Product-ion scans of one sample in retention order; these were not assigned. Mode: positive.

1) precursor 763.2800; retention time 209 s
106.063=14
160.040=13
206.081=19
207.087=7
208.084=5
223.107=33
224.108=10
232.053=5
233.091=9
247.074=7
249.089=7
285.127=9
287.086=7
287.113=5
320.105=5
331.131=10
333.089=21
334.095=7
335.093=7
365.118=34
366.116=7
382.144=100
383.145=21
384.144=6
384.202=5
385.140=6
500.313=4
586.114=5

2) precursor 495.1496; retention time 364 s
84.077=26
98.974=10
113.030=11
114.036=12
124.992=15
125.022=14
133.063=9
135.079=15
185.016=12
185.076=16
216.116=9
216.140=11
227.139=7
233.047=19
236.036=8
251.056=8
277.086=8
288.225=10
303.121=9
328.959=9
343.142=8
365.090=10
406.339=10
423.107=7
437.192=100
438.196=39
443.832=9
453.162=12

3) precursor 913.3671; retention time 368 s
277.073=7
332.293=4
415.208=4
416.214=4
437.194=100
437.260=7
438.199=26
439.201=11
439.264=5
460.544=5
471.165=4
471.192=8
487.747=5
495.155=7
496.151=6
497.153=14
499.164=82
499.238=6
500.166=16
501.173=14

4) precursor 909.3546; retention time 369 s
119.085=4
436.996=4
437.194=100
438.194=18
439.199=7
490.137=4
491.135=14
492.139=5
495.154=12
496.144=6
497.148=6
499.162=37
500.161=6

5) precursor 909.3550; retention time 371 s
61.951=5
130.058=4
276.032=5
281.155=5
332.394=4
375.200=6
430.063=6
432.234=5
437.194=100
438.196=34
439.203=7
440.193=5
462.187=5
491.148=8
492.131=8
492.265=5
495.151=28
496.164=5
497.128=5
497.157=7
497.206=6
499.169=7
631.590=4
732.095=4
773.218=5
850.902=5
851.047=5
905.201=4

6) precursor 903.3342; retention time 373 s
140.069=14
140.993=17
168.036=13
168.061=16
202.142=14
286.049=11
306.982=12
416.205=12
420.874=14
429.977=10
437.193=14
453.170=23
458.779=11
489.135=100
489.219=16
490.136=32
491.133=26
492.116=13
493.130=15
508.153=10
509.140=12
509.182=17
523.301=12
533.101=10
572.953=12
865.017=10
867.348=13
867.392=11

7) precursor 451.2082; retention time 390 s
107.083=10
128.952=20
129.096=10
134.100=15
134.999=19
147.019=12
162.045=11
175.039=16
194.932=12
198.196=8
202.883=12
203.098=16
252.919=14
281.028=16
303.273=16
304.153=12
323.163=12
324.168=8
325.103=17
328.870=16
336.043=9
339.100=10
343.213=16
353.987=11
361.243=9
418.833=16
432.300=12
451.208=100

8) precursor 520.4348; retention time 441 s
86.102=12
102.086=9
107.961=7
113.128=9
120.080=10
143.097=14
149.000=13
151.016=10
173.077=9
198.952=10
202.996=9
208.941=8
229.965=11
239.086=7
242.284=100
243.289=38
280.053=10
301.141=21
302.139=7
309.372=7
311.344=7
330.057=12
372.187=13
390.026=7
404.255=10
416.274=8
437.162=12
514.232=8

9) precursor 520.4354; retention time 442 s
132.985=7
172.032=11
200.021=11
200.857=9
202.017=7
202.056=6
229.040=9
231.919=11
239.107=11
241.297=5
242.283=100
243.287=15
244.287=14
244.961=12
262.981=14
267.160=12
280.165=8
301.146=25
302.149=11
315.119=8
362.914=9
373.092=9
428.699=6
437.170=11
459.289=9
475.196=8
517.337=7

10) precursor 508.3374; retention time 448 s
127.047=36
139.113=29
142.954=31
176.074=27
198.977=44
207.041=28
215.092=32
215.186=32
218.920=44
230.143=28
239.150=38
264.257=44
265.308=33
300.917=33
301.138=38
302.212=28
302.990=33
305.104=26
318.900=26
327.203=81
338.032=27
369.068=28
381.198=42
389.112=32
425.159=46
428.041=26
506.825=29
508.330=100

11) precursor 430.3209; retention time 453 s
81.038=28
114.087=21
119.088=36
135.078=52
152.041=37
176.006=22
181.066=22
197.186=22
202.107=15
227.140=26
240.113=21
261.125=22
283.329=18
287.149=23
307.152=17
311.298=15
324.336=24
338.178=16
371.171=19
394.336=15
404.739=18
413.292=22
417.089=20
424.237=16
427.334=19
427.942=24
428.230=19
430.317=100

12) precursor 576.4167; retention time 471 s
119.083=26
121.956=18
124.934=12
149.019=13
149.099=16
171.043=14
176.066=12
177.049=15
192.039=13
208.120=15
222.886=12
232.074=12
235.119=14
250.047=18
250.962=12
265.273=15
290.213=13
329.259=19
403.189=12
416.793=13
449.130=15
452.680=16
482.723=12
506.592=13
533.303=15
561.272=13
571.892=14
576.415=100

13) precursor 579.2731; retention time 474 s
96.054=9
117.998=9
119.087=18
133.084=11
159.059=9
162.052=7
179.102=9
191.016=8
195.098=8
202.849=10
220.942=10
263.959=9
286.853=9
291.115=9
315.942=9
324.769=10
325.224=8
333.845=11
339.180=8
464.245=12
513.344=12
519.560=13
561.251=15
562.268=8
563.277=7
576.415=39
577.425=18
579.275=100

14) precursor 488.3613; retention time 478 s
99.982=30
133.040=38
135.084=29
156.073=31
162.050=19
191.027=19
220.042=25
230.988=16
245.921=21
258.009=26
265.797=27
288.195=31
305.246=32
305.702=18
317.226=22
321.236=29
330.072=29
357.230=36
371.213=19
426.209=23
433.231=23
438.177=18
441.763=17
446.989=22
474.149=21
474.409=30
477.544=44
488.367=100

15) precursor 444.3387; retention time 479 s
83.086=9
135.966=8
139.074=8
165.088=7
165.131=10
184.077=12
207.041=12
224.765=12
234.975=5
235.912=12
238.214=7
247.119=8
255.998=10
283.255=8
297.242=8
302.146=10
309.282=12
314.093=5
340.177=8
346.343=7
380.222=9
425.520=7
438.281=11
441.491=7
442.821=5
444.338=100

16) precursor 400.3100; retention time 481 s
93.084=33
121.097=36
132.077=29
184.082=43
202.107=21
227.125=36
239.082=37
250.009=24
250.122=34
264.266=22
270.923=22
281.081=38
284.327=29
289.164=25
291.909=33
320.317=31
322.070=25
362.059=29
380.296=27
400.312=100

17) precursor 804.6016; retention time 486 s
124.998=12
133.085=23
146.983=15
167.096=13
184.073=100
185.075=29
185.111=13
206.892=11
222.144=13
262.914=12
281.242=13
284.170=10
300.128=16
304.979=10
309.184=16
309.299=11
337.181=15
448.187=11
465.330=11
604.735=11
609.152=12
623.493=12
660.601=10
662.597=12
662.648=11
663.616=10
685.023=11
713.715=11

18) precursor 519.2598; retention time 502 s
131.089=9
166.062=9
184.072=10
209.192=9
213.960=7
242.284=9
243.285=5
251.044=15
258.818=10
289.929=11
298.364=7
307.110=8
308.129=10
318.921=6
319.909=13
355.223=11
363.165=29
377.174=12
387.165=7
418.716=9
419.245=6
437.208=6
517.370=7
517.560=5
519.258=100

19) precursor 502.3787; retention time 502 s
103.938=12
121.097=14
124.113=15
129.101=12
135.068=14
136.055=16
140.904=6
175.031=10
211.140=9
220.007=14
229.797=8
240.111=8
247.051=8
258.715=7
291.271=18
295.148=10
302.270=11
342.333=14
365.118=7
376.013=13
401.180=11
434.967=6
476.576=6
485.365=7
493.899=7
502.375=100

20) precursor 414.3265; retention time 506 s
119.045=15
119.082=22
126.016=16
158.058=15
170.161=13
176.972=9
183.999=13
184.067=20
186.917=18
196.144=21
217.100=15
237.248=12
247.942=16
249.092=19
264.264=100
328.121=16
338.230=14
351.266=16
361.140=16
387.153=17
401.140=9
406.192=9
414.327=68

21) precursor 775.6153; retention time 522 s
98.983=12
107.089=15
111.111=12
126.054=13
145.049=16
146.977=13
147.009=14
176.225=14
184.073=100
185.076=14
185.109=14
186.073=11
264.913=12
266.177=13
308.303=14
337.269=23
339.288=12
341.300=16
446.258=13
485.291=15
591.564=18
601.493=12
631.566=11
633.466=14
633.575=11
634.591=12
675.622=13
773.600=12

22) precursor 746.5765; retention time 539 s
81.067=7
89.055=6
95.082=6
98.985=6
109.098=6
137.058=7
149.133=5
184.072=100
185.076=9
185.171=5
189.111=5
195.001=11
204.085=5
221.137=5
264.249=7
268.270=6
362.283=5
506.351=5
549.161=5
577.517=9
600.640=5
602.514=7
603.536=25
604.537=13
605.545=31
606.554=20
619.509=5
666.482=7

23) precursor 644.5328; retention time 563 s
116.079=17
137.136=19
139.087=13
160.069=15
169.034=17
183.101=15
184.017=15
184.076=15
200.086=13
249.905=20
264.267=100
266.906=15
270.197=19
279.131=19
327.202=20
336.979=17
342.299=19
389.303=17
400.733=15
419.268=17
443.246=16
479.818=18
508.665=14
509.234=13
630.635=19
640.905=16
641.399=13
644.527=16

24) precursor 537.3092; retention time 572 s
87.036=12
147.115=13
154.035=10
157.102=10
177.110=10
223.122=16
244.846=12
262.128=12
264.845=10
266.972=14
268.266=13
278.279=10
282.279=33
282.323=13
283.279=13
284.279=11
299.317=12
300.296=14
300.324=12
311.190=13
311.316=12
313.178=10
353.254=11
367.138=10
369.381=14
411.183=13
535.329=13
537.309=100

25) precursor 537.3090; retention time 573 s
46.049=14
84.082=11
101.070=10
176.143=10
213.164=16
224.118=12
254.249=13
256.265=21
257.275=11
259.925=13
261.218=10
281.291=12
281.698=11
282.278=28
282.326=13
284.297=13
299.304=17
318.385=10
339.195=10
347.183=11
349.141=12
351.128=12
353.232=12
382.166=10
405.206=16
423.308=10
479.270=12
537.310=100

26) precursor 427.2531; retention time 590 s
94.034=17
97.064=15
164.984=58
165.984=17
178.962=20
179.001=100
179.999=21
180.980=57
181.983=15
182.999=17
183.975=15
194.995=69
195.030=16
195.998=27
196.975=20
197.010=65
197.978=24
198.992=55
200.986=26
210.990=23
213.005=39
214.985=57
229.001=93
247.067=31
248.059=24
295.084=21
298.069=18
427.251=37

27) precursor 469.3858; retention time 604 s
149.033=7
176.061=9
178.996=8
203.929=8
214.143=15
235.128=13
241.082=12
243.982=10
280.881=9
283.048=8
284.813=10
310.075=11
311.288=13
312.801=10
315.130=7
325.049=9
331.185=9
335.111=9
341.204=7
343.157=11
344.064=7
346.146=13
382.322=9
466.526=9
466.539=8
467.098=10
467.295=7
469.387=100

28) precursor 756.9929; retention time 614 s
87.042=20
157.122=10
164.009=10
184.072=100
185.092=11
200.119=21
201.120=10
229.141=13
233.226=10
254.813=10
258.160=12
259.163=10
281.845=10
349.312=11
400.254=12
434.237=11
436.281=13
448.389=10
456.835=12
643.527=14
644.529=15
650.423=10
651.124=12
697.478=14
708.450=10
754.512=10
754.572=15
757.000=15

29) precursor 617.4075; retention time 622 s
76.007=9
86.043=7
98.069=10
101.068=100
102.070=15
133.084=8
147.004=6
179.177=7
201.111=9
203.115=8
227.197=7
300.059=6
322.877=6
338.145=9
363.175=7
399.274=10
449.265=6
473.339=9
493.479=7
527.210=8
530.954=9
560.292=7
573.404=6
574.371=6
576.947=9
609.078=8
615.582=28
615.690=6

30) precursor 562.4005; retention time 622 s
120.078=8
130.099=8
140.067=8
176.064=7
199.128=8
214.903=8
221.075=7
251.049=15
256.265=8
282.282=10
299.307=11
307.109=24
307.905=7
308.296=8
353.138=7
356.963=8
363.172=100
364.173=12
365.173=7
367.301=8
419.233=50
420.236=22
422.723=7
457.272=7
475.293=13
559.386=7
559.517=19
560.503=7

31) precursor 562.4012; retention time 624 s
98.919=12
148.011=8
152.080=11
175.013=7
253.058=8
282.283=9
307.111=29
308.109=13
309.124=8
309.334=8
310.307=9
340.170=8
363.172=100
364.176=17
365.182=7
365.965=7
419.232=31
420.240=12
421.257=7
475.301=22
476.300=7
495.229=7
499.321=7
518.367=8
541.422=7
559.376=12
559.521=18
560.520=12

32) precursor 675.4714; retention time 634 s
82.943=40
100.082=53
102.086=42
119.080=42
120.087=44
127.148=54
165.127=54
177.047=47
177.110=45
190.959=42
269.000=42
277.015=55
282.277=46
292.297=100
308.919=47
313.105=41
323.675=46
351.282=59
360.923=48
361.142=41
440.166=46
469.470=40
559.520=50
583.523=60
587.555=42
618.514=41
633.017=50
663.905=43

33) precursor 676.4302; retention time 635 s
80.944=10
82.943=8
91.051=8
119.083=13
131.055=7
176.069=7
196.111=8
233.020=8
264.263=8
283.286=7
305.942=9
313.157=7
376.923=8
378.987=7
469.886=8
538.489=8
549.096=7
585.523=8
605.566=7
617.505=8
631.666=7
639.017=7
648.413=7
657.618=12
673.567=7
674.601=9
674.842=7
676.426=100

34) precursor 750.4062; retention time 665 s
87.042=14
90.977=15
97.077=16
99.121=12
103.038=11
174.952=12
184.070=21
211.097=13
216.933=14
218.915=23
233.075=11
233.105=11
267.264=11
308.293=12
315.960=11
359.228=14
374.015=10
452.338=12
576.489=12
589.516=11
606.562=15
616.562=17
636.481=12
654.552=13
709.376=72
710.382=79
711.374=100
712.384=26

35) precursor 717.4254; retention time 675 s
151.111=4
193.156=12
222.155=5
420.235=4
441.218=7
497.279=100
498.281=27
717.426=26

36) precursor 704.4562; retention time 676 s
119.084=12
133.090=13
147.007=10
158.967=11
163.050=10
184.074=13
204.062=14
234.893=13
258.958=16
300.313=13
317.215=10
337.268=13
356.876=13
414.948=14
434.878=11
540.617=10
563.591=12
596.024=10
603.536=16
606.583=15
644.558=10
645.378=10
651.569=11
684.439=12
687.761=13
701.549=15
702.441=12
704.457=100

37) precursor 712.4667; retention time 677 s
107.045=10
133.079=10
137.096=11
151.108=38
165.090=30
176.158=9
189.165=9
193.156=82
194.156=15
203.143=10
221.152=30
222.153=20
306.273=9
307.108=15
329.243=9
329.286=11
363.171=83
364.169=32
419.230=100
420.233=33
421.237=9
475.293=41
475.342=9
476.301=23
497.279=32
643.521=29
644.523=28
645.535=13

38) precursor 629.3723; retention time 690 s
134.996=11
176.074=15
181.127=10
190.020=16
190.906=18
198.120=10
208.896=9
210.069=13
216.918=12
222.882=14
265.279=9
305.994=9
335.180=10
342.171=12
370.038=11
417.252=10
493.007=13
493.943=18
496.279=13
497.276=10
498.269=10
552.375=12
554.335=10
561.462=10
570.495=10
580.151=10
614.531=10
629.370=100

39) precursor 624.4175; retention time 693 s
97.064=10
168.044=9
226.959=11
227.959=11
228.256=10
252.976=12
262.272=12
263.250=15
264.264=11
319.998=10
339.284=9
341.018=9
354.979=9
368.992=9
371.241=16
383.145=11
396.139=10
439.202=33
440.206=31
495.266=100
496.268=32
497.263=14
551.332=41
552.335=21
553.335=29
607.389=23
607.593=9
608.391=18

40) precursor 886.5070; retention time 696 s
111.040=8
118.997=7
119.083=84
119.975=8
120.087=10
133.061=14
135.078=15
147.001=7
147.066=7
181.096=8
254.136=7
263.125=11
281.135=14
351.144=7
413.212=13
414.213=8
415.209=14
416.209=7
427.246=100
428.251=23
429.246=12
430.240=11
539.279=11
573.310=9
697.494=8
841.461=12
843.455=7
886.518=10

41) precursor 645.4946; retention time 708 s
73.023=6
97.093=6
127.141=6
134.083=5
140.906=5
176.061=6
184.887=8
195.904=5
221.072=5
223.176=5
240.021=6
250.257=5
262.255=5
264.269=13
266.277=7
282.282=5
324.175=5
335.926=8
361.178=5
530.379=5
579.432=5
586.440=5
587.678=5
608.422=100
608.514=7
609.422=11
643.375=5
645.493=6

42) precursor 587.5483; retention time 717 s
103.036=7
178.975=7
181.101=8
188.066=8
196.863=9
202.999=11
212.031=8
216.000=7
216.920=11
218.911=8
233.910=9
256.253=8
282.152=8
286.157=8
299.216=8
303.139=7
363.195=9
404.120=9
418.247=23
419.251=10
426.912=7
474.098=7
474.314=58
475.320=17
530.375=17
532.115=8
585.613=17
587.549=100

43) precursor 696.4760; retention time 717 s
87.039=11
117.090=8
149.096=7
150.096=17
226.948=8
233.020=9
282.280=8
316.919=8
370.376=7
393.966=8
418.220=8
437.192=8
439.515=9
455.199=26
456.204=8
511.261=45
512.266=16
567.323=68
568.329=21
569.328=10
623.387=100
624.386=50
625.386=9
626.422=8
631.539=9
645.367=37
679.438=9
694.624=13

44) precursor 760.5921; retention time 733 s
98.063=10
101.066=12
140.067=10
184.072=100
184.131=10
185.079=11
185.106=10
216.918=9
221.084=22
226.952=19
235.155=10
242.290=12
270.969=9
292.936=10
299.065=14
300.051=10
301.059=11
317.258=11
317.935=10
405.976=11
412.919=9
429.075=9
431.086=9
442.959=11
446.867=11
447.826=10
496.332=10
715.942=10

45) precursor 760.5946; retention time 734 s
97.077=14
101.068=12
119.082=14
121.104=16
124.997=12
157.130=15
182.084=10
184.073=100
185.076=11
186.076=13
207.033=12
214.021=10
216.919=16
226.946=11
237.114=15
239.096=11
256.823=10
299.056=17
341.023=10
357.069=10
361.039=11
437.201=12
446.981=12
485.432=13
502.865=13
533.267=10
553.498=11
760.584=11

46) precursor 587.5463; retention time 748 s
96.926=12
120.985=11
146.908=9
147.016=9
162.044=14
162.067=13
162.998=10
191.016=11
200.024=9
218.931=10
226.953=13
233.016=11
234.025=14
272.958=9
287.948=8
291.229=15
299.304=10
318.934=10
342.167=9
347.327=9
348.339=11
371.235=21
394.999=12
457.008=9
464.218=9
585.534=12
585.616=17
587.542=100

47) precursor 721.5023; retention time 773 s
87.043=15
132.982=12
187.011=15
188.919=11
325.190=12
329.250=18
337.270=11
340.289=14
352.916=15
353.944=11
380.930=11
399.232=12
454.965=15
464.214=12
551.336=16
552.323=18
575.484=11
605.541=14
606.552=12
607.362=13
623.515=12
641.996=19
664.459=18
665.477=11
685.434=100
685.504=11
686.427=11
687.597=13

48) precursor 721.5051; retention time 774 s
81.025=10
147.006=8
199.131=7
222.110=7
258.941=7
287.304=7
342.313=9
380.027=9
421.243=7
440.233=7
471.325=7
551.326=10
560.994=9
571.994=9
601.495=7
605.542=8
607.388=11
608.399=13
663.452=16
666.427=8
678.242=8
685.077=8
685.432=100
686.444=8
686.490=8
703.423=7
719.614=8
719.656=8

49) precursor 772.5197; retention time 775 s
97.094=12
108.078=15
109.075=19
110.070=100
111.065=9
111.088=41
111.123=10
112.066=8
113.069=12
115.094=8
123.074=11
166.156=9
169.047=9
195.000=10
205.045=10
233.016=15
265.178=12
339.110=9
341.302=10
369.999=10
381.217=10
400.243=8
492.974=9
551.324=14
577.513=10
668.024=8
686.462=10
703.659=9

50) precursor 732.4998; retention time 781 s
87.051=9
133.082=14
157.122=11
184.074=44
205.103=14
207.994=9
215.172=7
240.983=11
250.903=8
348.009=8
365.148=12
456.346=8
459.349=8
495.291=10
591.530=9
593.998=13
607.392=35
608.394=9
663.457=13
664.439=8
670.954=10
686.437=30
687.445=100
688.242=9
688.448=66
690.432=8
691.960=8
706.526=10

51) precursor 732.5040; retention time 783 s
87.042=14
125.002=11
164.953=12
177.121=15
184.072=49
191.044=12
205.106=12
226.954=11
252.888=11
290.993=11
300.001=11
312.064=10
362.927=11
515.180=13
551.345=10
551.498=10
589.513=16
591.536=11
607.400=17
658.470=15
663.472=11
686.438=27
686.516=10
687.445=100
688.449=69
689.451=22
690.466=11
706.533=10

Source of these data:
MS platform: maXis
Run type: blank
Title: 3D WinCF Tubes
